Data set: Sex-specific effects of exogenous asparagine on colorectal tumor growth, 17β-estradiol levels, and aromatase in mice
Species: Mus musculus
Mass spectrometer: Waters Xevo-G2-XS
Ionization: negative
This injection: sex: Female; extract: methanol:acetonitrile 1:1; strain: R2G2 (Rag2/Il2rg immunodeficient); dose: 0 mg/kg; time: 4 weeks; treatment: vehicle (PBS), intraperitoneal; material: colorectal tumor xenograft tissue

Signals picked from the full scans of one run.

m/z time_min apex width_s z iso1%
489.273 0.37 1.3e4 3 1 30
188.985 0.37 2.0e4 3 1 7
349.238 0.37 1.8e4 3 1 18
368.975 0.38 3.9e5 3 1 5
412.966 0.38 7.9e4 3 1 6
379.251 0.38 6.7e4 3 1 18
380.973 0.38 1.8e4 3 1 8
348.999 0.38 1.6e4 3 1 17
199.005 0.38 1.1e4 3 - -
330.977 0.38 3.2e4 3 - -
394.974 0.38 1.1e4 3 1 9
172.990 0.39 4.7e5 3 1 5
421.224 0.39 1.4e5 3 1 17
180.987 0.39 3.8e4 3 1 4
321.208 0.39 2.6e4 3 1 17
307.192 0.39 2.4e4 3 1 17
365.233 0.39 1.4e4 3 1 20
93.033 0.39 1.1e4 3 1 8
293.177 0.40 2.2e5 3 1 12
279.160 0.40 9.1e4 3 1 13
230.984 0.40 7.9e4 3 1 5
337.203 0.40 4.6e4 3 1 17
280.980 0.40 4.2e4 3 - -
130.991 0.40 2.5e4 3 - -
265.147 0.40 8.1e5 3 1 10
309.172 0.40 1.6e5 3 1 12
466.641 0.40 3.0e4 2 - -
466.526 0.40 2.7e4 2 - -
333.005 0.40 2.1e4 3 1 16
931.611 0.40 2.0e4 2 1 54
194.985 0.40 1.5e4 3 1 5
168.987 0.40 1.3e4 3 - -
466.915 0.40 1.2e4 2 - -
395.244 0.40 1.1e4 3 1 24
465.305 0.41 3.1e6 3 1 32
321.043 0.41 9.8e4 3 1 14
465.695 0.41 7.5e4 3 - -
465.809 0.41 4.2e4 2 - -
381.231 0.41 3.3e4 3 1 18
466.800 0.41 2.2e4 2 - -
